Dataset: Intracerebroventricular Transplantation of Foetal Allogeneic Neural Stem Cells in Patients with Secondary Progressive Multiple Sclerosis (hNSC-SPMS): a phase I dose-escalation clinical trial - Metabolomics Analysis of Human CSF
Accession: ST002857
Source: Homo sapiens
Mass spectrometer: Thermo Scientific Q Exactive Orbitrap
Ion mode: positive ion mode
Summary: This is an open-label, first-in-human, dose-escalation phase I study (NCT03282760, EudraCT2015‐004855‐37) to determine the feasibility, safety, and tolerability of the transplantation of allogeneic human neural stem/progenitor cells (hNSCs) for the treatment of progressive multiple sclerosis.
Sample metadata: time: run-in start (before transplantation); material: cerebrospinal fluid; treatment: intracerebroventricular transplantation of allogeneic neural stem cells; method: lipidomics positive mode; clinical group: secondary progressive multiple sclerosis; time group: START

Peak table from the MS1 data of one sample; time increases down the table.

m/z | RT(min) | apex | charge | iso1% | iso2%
417.1251 | 3.42 | 2.1e4 | - | - | -
647.4587 | 3.44 | 8.2e4 | - | - | -
239.0757 | 3.44 | 3.9e4 | - | - | -
460.1889 | 3.44 | 2.9e4 | - | - | -
764.5738 | 3.44 | 2.6e4 | - | - | -
351.0014 | 3.44 | 2.4e4 | - | - | -
1055.2976 | 3.46 | 2.2e5 | 1 | 90 | 64
1054.2969 | 3.46 | 2.0e5 | - | - | -
1095.3233 | 3.46 | 9.1e4 | 1 | 101 | 103
219.0654 | 3.46 | 4.2e4 | - | - | -
738.5910 | 3.46 | 3.1e4 | - | - | -
203.0626 | 3.46 | 2.7e4 | - | - | -
457.1536 | 3.46 | 2.1e4 | - | - | -
197.1285 | 3.46 | 2.0e4 | - | - | -
241.0980 | 3.46 | 1.9e4 | - | - | -
1128.3156 | 3.49 | 2.4e5 | 1 | 108 | -
1169.3418 | 3.49 | 1.1e5 | 1 | 109 | 110
176.0232 | 3.49 | 2.3e4 | - | - | -
205.0672 | 3.49 | 2.0e4 | - | - | -
610.1846 | 3.49 | 1.8e4 | - | - | -
1244.3617 | 3.51 | 9.3e4 | 1 | 90 | -
279.1231 | 3.51 | 2.3e4 | - | - | -
665.5694 | 3.51 | 2.2e4 | - | - | -
156.0421 | 3.51 | 2.1e4 | - | - | -
1202.3350 | 3.53 | 1.7e5 | 1 | 116 | -
660.6139 | 3.53 | 1.2e5 | 1 | 48 | -
1243.3608 | 3.53 | 6.4e4 | - | - | -
685.6359 | 3.53 | 2.5e4 | - | - | -
1276.3538 | 3.55 | 1.2e5 | 1 | 113 | -
727.6815 | 3.55 | 8.5e4 | 1 | 52 | -
1317.3791 | 3.55 | 4.6e4 | 1 | 118 | -
1350.3732 | 3.57 | 5.8e4 | 1 | 122 | -
674.6294 | 3.57 | 4.7e4 | 1 | 46 | -
597.0107 | 3.57 | 2.8e4 | - | - | -
657.6044 | 3.57 | 1.6e4 | - | - | -
530.9817 | 3.59 | 8.8e4 | - | - | -
1425.3916 | 3.59 | 4.9e4 | 1 | 107 | 99
382.1706 | 3.59 | 4.8e4 | - | - | -
453.2247 | 3.59 | 3.3e4 | - | - | -
699.6502 | 3.59 | 2.5e4 | - | - | -
144.1019 | 3.59 | 2.2e4 | - | - | -
768.7070 | 3.62 | 4.8e4 | - | - | -
202.0675 | 3.62 | 2.1e4 | - | - | -
447.0996 | 3.62 | 1.7e4 | - | - | -
769.6737 | 3.64 | 1.2e5 | 1 | 71 | 26
442.2282 | 3.64 | 5.9e4 | - | - | -
804.7106 | 3.64 | 5.1e4 | 1 | 59 | 43
782.7227 | 3.64 | 4.9e4 | - | - | -
559.4937 | 3.64 | 3.0e4 | - | - | -
183.1129 | 3.64 | 1.4e4 | - | - | -
284.9723 | 3.66 | 1.8e5 | - | - | -
300.9463 | 3.66 | 8.2e4 | - | - | -
796.7381 | 3.66 | 8.0e4 | 1 | 63 | -
810.7540 | 3.66 | 7.0e4 | 1 | 53 | -
433.0046 | 3.66 | 6.0e4 | - | - | -
515.0078 | 3.66 | 5.9e4 | - | - | -
822.7541 | 3.66 | 4.3e4 | - | - | -
366.9755 | 3.66 | 3.5e4 | - | - | -
202.1801 | 3.66 | 3.0e4 | - | - | -
457.1366 | 3.66 | 2.7e4 | - | - | -
441.1894 | 3.66 | 2.3e4 | - | - | -
679.0137 | 3.66 | 2.0e4 | - | - | -
381.1672 | 3.68 | 1.9e5 | - | - | -
448.9785 | 3.68 | 9.3e4 | - | - | -
824.7696 | 3.68 | 8.6e4 | 1 | 56 | -
546.9557 | 3.68 | 7.3e4 | - | - | -
464.9526 | 3.68 | 6.7e4 | - | - | -
562.9294 | 3.68 | 4.8e4 | - | - | -
612.9846 | 3.68 | 4.0e4 | - | - | -
628.9585 | 3.68 | 3.4e4 | - | - | -
480.9264 | 3.68 | 2.8e4 | - | - | -
710.9616 | 3.68 | 2.6e4 | - | - | -
531.2722 | 3.68 | 2.5e4 | - | - | -
644.9323 | 3.68 | 2.0e4 | - | - | -
357.1399 | 3.68 | 1.8e4 | - | - | -
776.9901 | 3.68 | 1.8e4 | - | - | -
441.2248 | 3.70 | 2.0e5 | - | - | -
489.2249 | 3.70 | 1.1e5 | 1 | 36 | -
423.2140 | 3.70 | 1.0e5 | 1 | 32 | -
483.2719 | 3.70 | 7.9e4 | - | - | -
574.3164 | 3.70 | 5.9e4 | - | - | -
902.8156 | 3.70 | 4.6e4 | - | - | -
471.2143 | 3.70 | 4.2e4 | - | - | -
838.7857 | 3.70 | 3.9e4 | - | - | -
367.3764 | 3.70 | 1.6e4 | - | - | -
527.3198 | 3.73 | 7.2e4 | - | - | -
378.2178 | 3.73 | 6.4e4 | - | - | -
852.8002 | 3.73 | 5.3e4 | - | - | -
968.7697 | 3.73 | 5.0e4 | 1 | 76 | -
387.1802 | 3.73 | 2.1e4 | - | - | -
493.4080 | 3.73 | 1.9e4 | - | - | -
436.3423 | 3.73 | 1.6e4 | - | - | -
421.2499 | 3.73 | 1.5e4 | - | - | -
184.1333 | 3.73 | 1.3e4 | - | - | -
880.8323 | 3.75 | 2.8e4 | - | - | -
312.3260 | 3.75 | 2.6e4 | - | - | -
570.1898 | 3.75 | 1.8e4 | - | - | -
379.1304 | 3.75 | 1.8e4 | - | - | -
396.1749 | 3.75 | 1.6e4 | - | - | -
260.9280 | 3.75 | 1.4e4 | - | - | -
972.8987 | 3.77 | 6.4e4 | 1 | 81 | 53
202.9693 | 3.77 | 5.4e4 | - | - | -
218.9433 | 3.77 | 3.5e4 | - | - | -
316.9203 | 3.77 | 2.7e4 | - | - | -
136.9402 | 3.77 | 2.4e4 | - | - | -
382.9494 | 3.77 | 2.3e4 | - | - | -
399.3466 | 3.77 | 1.8e4 | - | - | -
523.1881 | 3.77 | 1.7e4 | - | - | -
671.2434 | 3.77 | 1.6e4 | - | - | -
457.1988 | 3.79 | 1.8e4 | - | - | -
556.4419 | 3.79 | 1.2e4 | - | - | -
285.2981 | 3.81 | 1.3e5 | 1 | 10 | -
937.8606 | 3.81 | 8.7e4 | 1 | 84 | 40
1116.9961 | 3.81 | 2.4e4 | 1 | 98 | -
468.2651 | 3.81 | 2.3e4 | - | - | -
501.0862 | 3.81 | 1.5e4 | - | - | -
300.1674 | 3.81 | 1.4e4 | - | - | -
297.2901 | 3.81 | 1.4e4 | - | - | -
439.1882 | 3.81 | 1.3e4 | - | - | -
135.0837 | 3.81 | 1.2e4 | - | - | -
431.2429 | 3.83 | 1.1e5 | - | - | -
311.3138 | 3.83 | 2.0e4 | - | - | -
340.3577 | 3.83 | 1.5e4 | - | - | -
706.2098 | 3.83 | 1.5e4 | - | - | -
323.1641 | 3.83 | 1.2e4 | - | - | -
419.2067 | 3.86 | 1.7e4 | - | - | -
523.0965 | 3.86 | 1.3e4 | - | - | -
256.0459 | 3.86 | 1.3e4 | - | - | -
167.1179 | 3.86 | 1.2e4 | - | - | -
183.1128 | 3.86 | 1.2e4 | - | - | -
344.3523 | 3.88 | 1.9e4 | - | - | -
413.1917 | 3.90 | 1.5e4 | - | - | -
432.2371 | 3.90 | 1.3e4 | - | - | -
316.3210 | 3.92 | 3.7e4 | - | - | -
493.2585 | 3.94 | 2.5e4 | - | - | -
467.2433 | 3.94 | 2.3e4 | - | - | -
359.1855 | 3.94 | 1.5e4 | - | - | -
703.4050 | 3.94 | 1.3e4 | - | - | -
186.1124 | 3.94 | 1.3e4 | - | - | -
526.1912 | 3.94 | 1.3e4 | - | - | -
597.2243 | 3.96 | 1.0e4 | - | - | -
449.2731 | 4.01 | 2.9e4 | - | - | -
579.5343 | 4.01 | 1.2e4 | - | - | -
1285.1818 | 4.01 | 1.2e4 | 1 | 116 | -
604.3267 | 4.03 | 1.2e4 | - | - | -
412.1884 | 4.05 | 5.1e4 | - | - | -
205.0037 | 4.05 | 4.3e4 | - | - | -
432.2465 | 4.05 | 2.6e4 | - | - | -
661.3577 | 4.05 | 2.4e4 | - | - | -
174.1489 | 4.05 | 1.8e4 | - | - | -
416.0368 | 4.05 | 1.4e4 | - | - | -
594.1581 | 4.05 | 1.3e4 | - | - | -
208.1333 | 4.05 | 1.2e4 | - | - | -
490.3163 | 4.07 | 3.8e4 | - | - | -
258.2702 | 4.07 | 1.6e4 | - | - | -
283.0304 | 4.07 | 1.1e4 | - | - | -
450.2487 | 4.12 | 2.5e4 | - | - | -
395.1823 | 4.12 | 1.2e4 | - | - | -
613.1645 | 4.14 | 1.6e4 | - | - | -
479.2847 | 4.14 | 1.5e4 | - | - | -
471.1371 | 4.14 | 1.2e4 | - | - | -
297.2424 | 4.16 | 1.6e4 | - | - | -
169.0347 | 4.16 | 1.3e4 | - | - | -
519.2356 | 4.16 | 1.2e4 | - | - | -
643.3462 | 4.18 | 2.7e4 | - | - | -
414.1851 | 4.18 | 1.7e4 | - | - | -
401.1959 | 4.18 | 1.7e4 | - | - | -
413.2322 | 4.20 | 3.3e4 | - | - | -
526.2819 | 4.20 | 2.8e4 | - | - | -
241.1732 | 4.20 | 1.8e4 | - | - | -
341.1748 | 4.22 | 7.1e4 | 1 | 28 | -
394.1796 | 4.22 | 4.6e4 | - | - | -
198.1488 | 4.22 | 1.4e4 | - | - | -
486.2757 | 4.25 | 4.8e4 | - | - | -
227.0832 | 4.25 | 2.3e4 | - | - | -
243.1190 | 4.27 | 4.7e4 | - | - | -
173.0962 | 4.27 | 4.4e4 | - | - | -
230.2479 | 4.27 | 3.4e4 | - | - | -
135.0837 | 4.27 | 1.3e4 | - | - | -
170.1733 | 4.29 | 2.9e4 | - | - | -
211.1935 | 4.29 | 2.2e4 | - | - | -
590.4262 | 4.29 | 1.6e4 | - | - | -
669.2214 | 4.29 | 1.5e4 | - | - | -
220.1030 | 4.31 | 7.3e4 | - | - | -
401.2320 | 4.31 | 2.5e4 | - | - | -
734.3895 | 4.31 | 2.1e4 | - | - | -
219.0741 | 4.31 | 1.8e4 | - | - | -
156.1384 | 4.31 | 1.7e4 | - | - | -
194.0257 | 4.31 | 1.6e4 | - | - | -
475.0919 | 4.31 | 1.5e4 | - | - | -
448.2693 | 4.33 | 9.1e4 | - | - | -
299.1641 | 4.33 | 6.0e4 | - | - | -
201.0720 | 4.33 | 2.8e4 | - | - | -
416.2150 | 4.33 | 2.3e4 | - | - | -
244.1907 | 4.33 | 2.0e4 | - | - | -
419.1282 | 4.33 | 1.8e4 | - | - | -
501.0865 | 4.33 | 1.8e4 | - | - | -
202.0675 | 4.33 | 1.7e4 | - | - | -
477.1890 | 4.35 | 7.9e4 | - | - | -
154.1420 | 4.35 | 4.2e4 | - | - | -
184.1697 | 4.35 | 3.7e4 | - | - | -
441.1756 | 4.35 | 3.7e4 | - | - | -
502.2355 | 4.35 | 3.2e4 | - | - | -
526.4315 | 4.35 | 2.7e4 | - | - | -
351.0014 | 4.35 | 2.2e4 | - | - | -
570.4575 | 4.35 | 2.0e4 | - | - | -
442.1786 | 4.35 | 2.0e4 | - | - | -
496.4207 | 4.35 | 1.9e4 | - | - | -
176.0231 | 4.35 | 1.9e4 | - | - | -
399.1655 | 4.35 | 1.9e4 | - | - | -
679.0137 | 4.35 | 1.5e4 | - | - | -
362.1044 | 4.35 | 1.4e4 | - | - | -
157.9746 | 4.35 | 1.4e4 | - | - | -
433.3314 | 4.35 | 1.3e4 | - | - | -
262.1500 | 4.38 | 2.3e5 | 1 | 17 | -
239.1008 | 4.38 | 3.7e4 | - | - | -
501.2331 | 4.38 | 2.6e4 | - | - | -
493.1007 | 4.38 | 2.1e4 | - | - | -
205.0671 | 4.38 | 1.7e4 | - | - | -
671.2434 | 4.38 | 1.7e4 | - | - | -
181.1700 | 4.38 | 1.6e4 | - | - | -
344.1040 | 4.38 | 1.5e4 | - | - | -
240.2326 | 4.38 | 1.2e4 | - | - | -
238.1055 | 4.40 | 3.9e4 | - | - | -
470.1347 | 4.40 | 3.8e4 | - | - | -
437.2375 | 4.40 | 3.7e4 | - | - | -
203.0931 | 4.40 | 3.7e4 | - | - | -
161.0960 | 4.40 | 3.0e4 | - | - | -
473.2896 | 4.40 | 2.6e4 | - | - | -
346.1011 | 4.40 | 2.4e4 | - | - | -
302.3053 | 4.40 | 2.1e4 | - | - | -
493.1664 | 4.40 | 2.0e4 | - | - | -
240.1026 | 4.40 | 2.0e4 | - | - | -
457.1989 | 4.40 | 1.9e4 | - | - | -
239.2249 | 4.40 | 1.9e4 | - | - | -
261.1298 | 4.40 | 1.6e4 | - | - | -
279.1231 | 4.40 | 1.6e4 | - | - | -
240.0759 | 4.40 | 1.5e4 | - | - | -
170.1540 | 4.42 | 3.9e4 | - | - | -
504.2079 | 4.42 | 2.2e4 | - | - | -
198.1853 | 4.42 | 2.1e4 | - | - | -
528.3225 | 4.42 | 1.9e4 | - | - | -
517.2110 | 4.42 | 1.8e4 | - | - | -
597.2236 | 4.42 | 1.6e4 | - | - | -
348.0989 | 4.42 | 1.6e4 | - | - | -
462.1610 | 4.44 | 5.3e4 | - | - | -
200.1646 | 4.44 | 3.0e4 | - | - | -
135.0805 | 4.46 | 1.1e5 | - | - | -
642.3424 | 4.46 | 5.9e4 | - | - | -
720.4099 | 4.46 | 3.4e4 | 1 | 48 | -
220.1394 | 4.46 | 2.4e4 | - | - | -
468.3897 | 4.46 | 2.2e4 | - | - | -
197.1286 | 4.46 | 1.5e4 | - | - | -
185.1286 | 4.46 | 1.5e4 | - | - | -
182.0222 | 4.46 | 1.4e4 | - | - | -
461.2897 | 4.48 | 1.1e5 | - | - | -
433.1084 | 4.48 | 3.0e4 | - | - | -
452.3945 | 4.48 | 1.8e4 | - | - | -
441.1890 | 4.48 | 1.5e4 | - | - | -
478.2806 | 4.51 | 5.5e4 | - | - | -
264.1475 | 4.51 | 4.8e4 | - | - | -
226.1801 | 4.51 | 4.2e4 | - | - | -
480.3228 | 4.51 | 3.0e4 | - | - | -
248.0505 | 4.51 | 2.4e4 | - | - | -
710.9615 | 4.51 | 1.9e4 | - | - | -
142.1227 | 4.51 | 1.7e4 | - | - | -
155.1543 | 4.53 | 2.9e5 | - | - | -
251.1641 | 4.53 | 2.6e5 | 1 | 17 | -
169.1700 | 4.53 | 2.4e5 | - | - | -
210.1205 | 4.53 | 2.0e5 | - | - | -
167.1543 | 4.53 | 8.1e4 | - | - | -
274.2740 | 4.53 | 7.1e4 | - | - | -
290.2689 | 4.53 | 3.9e4 | - | - | -
379.1304 | 4.53 | 2.6e4 | - | - | -
438.1416 | 4.53 | 2.6e4 | - | - | -
248.0347 | 4.53 | 2.6e4 | - | - | -
527.1857 | 4.53 | 2.4e4 | - | - | -
512.4159 | 4.53 | 2.3e4 | - | - | -
463.1627 | 4.53 | 2.2e4 | - | - | -
288.0659 | 4.53 | 1.8e4 | - | - | -
347.0961 | 4.53 | 1.8e4 | - | - | -
241.0980 | 4.53 | 1.7e4 | - | - | -
454.2361 | 4.53 | 1.7e4 | - | - | -
160.1332 | 4.53 | 1.5e4 | - | - | -
279.2319 | 4.53 | 1.5e4 | - | - | -
435.1421 | 4.55 | 1.8e5 | 1 | 33 | -
419.2620 | 4.55 | 1.7e5 | 1 | 16 | -
271.0506 | 4.55 | 5.2e4 | - | - | -
193.0065 | 4.55 | 3.7e4 | - | - | -
417.1317 | 4.55 | 3.7e4 | - | - | -
702.3995 | 4.55 | 3.2e4 | - | - | -
575.3197 | 4.55 | 2.8e4 | - | - | -
140.9957 | 4.55 | 1.7e4 | - | - | -
232.0718 | 4.55 | 1.6e4 | - | - | -
225.1961 | 4.57 | 5.4e4 | - | - | -
228.0196 | 4.57 | 4.6e4 | - | - | -
462.2935 | 4.57 | 3.6e4 | - | - | -
257.1682 | 4.57 | 2.8e4 | - | - | -
383.2216 | 4.57 | 2.3e4 | - | - | -
460.1273 | 4.57 | 1.5e4 | - | - | -
169.1336 | 4.57 | 1.3e4 | - | - | -
396.2286 | 4.59 | 7.8e4 | - | - | -
170.1651 | 4.59 | 2.0e4 | - | - | -
430.2437 | 4.59 | 1.8e4 | - | - | -
271.2267 | 4.59 | 1.6e4 | - | - | -
469.0926 | 4.59 | 1.5e4 | - | - | -
210.1016 | 4.59 | 1.4e4 | - | - | -
497.1535 | 4.59 | 1.3e4 | - | - | -
479.3198 | 4.62 | 1.7e5 | - | - | -
198.2046 | 4.62 | 1.1e5 | - | - | -
525.1888 | 4.62 | 4.3e4 | 1 | 44 | -
156.1577 | 4.62 | 3.4e4 | - | - | -
479.1855 | 4.62 | 3.4e4 | - | - | -
397.1417 | 4.62 | 2.7e4 | - | - | -
158.1540 | 4.62 | 1.9e4 | - | - | -
503.1074 | 4.62 | 1.6e4 | - | - | -
556.4424 | 4.62 | 1.6e4 | - | - | -
247.0506 | 4.64 | 2.0e5 | - | - | -
526.3165 | 4.64 | 2.0e5 | - | - | -
418.2224 | 4.64 | 1.6e5 | 1 | 27 | -
436.2335 | 4.64 | 1.5e5 | - | - | -
130.1592 | 4.64 | 1.4e5 | - | - | -
141.1386 | 4.64 | 9.7e4 | - | - | -
420.2462 | 4.64 | 8.9e4 | 1 | 19 | -
437.1386 | 4.64 | 7.6e4 | - | - | -
660.3528 | 4.64 | 5.6e4 | - | - | -
225.2091 | 4.64 | 3.6e4 | - | - | -
472.1315 | 4.64 | 3.2e4 | - | - | -
212.0373 | 4.64 | 3.0e4 | - | - | -
538.3164 | 4.64 | 2.5e4 | - | - | -
597.0108 | 4.64 | 2.3e4 | - | - | -
424.3633 | 4.64 | 1.8e4 | - | - | -
220.1696 | 4.64 | 1.7e4 | - | - | -
475.0921 | 4.64 | 1.5e4 | - | - | -
519.2355 | 4.64 | 1.4e4 | - | - | -
439.1888 | 4.64 | 1.4e4 | - | - | -
590.4263 | 4.64 | 1.3e4 | - | - | -
290.0815 | 4.66 | 8.6e4 | - | - | -
430.2589 | 4.66 | 3.9e4 | - | - | -
204.0198 | 4.66 | 3.8e4 | - | - | -
266.1195 | 4.66 | 1.8e4 | - | - | -
479.2848 | 4.66 | 1.5e4 | - | - | -
451.1195 | 4.72 | 6.2e4 | - | - | -
678.3635 | 4.72 | 3.7e4 | 1 | 45 | -
231.0683 | 4.72 | 1.5e4 | - | - | -
236.0725 | 4.75 | 9.5e4 | - | - | -
278.1276 | 4.75 | 3.5e4 | - | - | -
478.1381 | 4.75 | 3.3e4 | - | - | -
221.1235 | 4.77 | 2.5e5 | 1 | 11 | 13
177.0436 | 4.77 | 2.3e5 | - | - | -
218.1066 | 4.77 | 2.1e5 | - | - | -
175.0644 | 4.77 | 1.7e5 | - | - | -
237.1375 | 4.77 | 1.7e5 | - | - | -
260.1535 | 4.77 | 1.6e5 | - | - | -
235.1219 | 4.77 | 1.6e5 | - | - | -
241.0861 | 4.77 | 1.6e5 | - | - | -
218.0701 | 4.77 | 1.6e5 | - | - | -
159.0328 | 4.77 | 1.6e5 | - | - | -
301.0447 | 4.77 | 1.5e5 | - | - | -
140.0019 | 4.77 | 1.5e5 | - | - | -
217.1114 | 4.77 | 1.4e5 | - | - | -
342.0714 | 4.77 | 1.3e5 | - | - | -
326.0937 | 4.77 | 1.3e5 | - | - | -
459.1865 | 4.77 | 1.2e5 | 1 | 33 | -
177.0800 | 4.77 | 1.1e5 | - | - | -
279.1844 | 4.77 | 1.1e5 | - | - | -
277.1689 | 4.77 | 1.1e5 | - | - | -
146.1540 | 4.77 | 1.0e5 | - | - | -
158.0490 | 4.77 | 1.0e5 | - | - | -
319.0554 | 4.77 | 1.0e5 | - | - | -
303.0778 | 4.77 | 9.9e4 | - | - | -
237.1011 | 4.77 | 9.3e4 | - | - | -
249.2538 | 4.77 | 9.1e4 | - | - | -
216.0910 | 4.77 | 8.8e4 | - | - | -
279.1118 | 4.77 | 8.5e4 | - | - | -
321.0801 | 4.77 | 8.3e4 | - | - | -
239.1259 | 4.77 | 8.2e4 | - | - | -
201.0974 | 4.77 | 8.0e4 | - | - | -
261.1550 | 4.77 | 8.0e4 | - | - | -
337.0574 | 4.77 | 7.9e4 | - | - | -
241.1229 | 4.77 | 7.4e4 | - | - | -
235.2381 | 4.77 | 6.9e4 | - | - | -
475.1645 | 4.77 | 6.1e4 | - | - | -
258.1380 | 4.77 | 6.0e4 | - | - | -
247.1140 | 4.77 | 5.7e4 | - | - | -
198.0803 | 4.77 | 5.6e4 | - | - | -
255.1033 | 4.77 | 5.4e4 | - | - | -
199.0757 | 4.77 | 5.2e4 | - | - | -
323.0771 | 4.77 | 5.1e4 | - | - | -
256.1843 | 4.77 | 4.9e4 | - | - | -
199.0389 | 4.77 | 4.6e4 | - | - | -
496.3403 | 4.77 | 4.5e4 | - | - | -
209.2012 | 4.77 | 4.4e4 | - | - | -
201.1085 | 4.77 | 4.4e4 | - | - | -
222.0923 | 4.77 | 4.2e4 | - | - | -
380.0729 | 4.77 | 3.9e4 | - | - | -
266.1449 | 4.77 | 3.7e4 | - | - | -
195.0542 | 4.77 | 3.3e4 | - | - | -
217.0417 | 4.77 | 3.1e4 | - | - | -
282.1225 | 4.77 | 2.9e4 | - | - | -
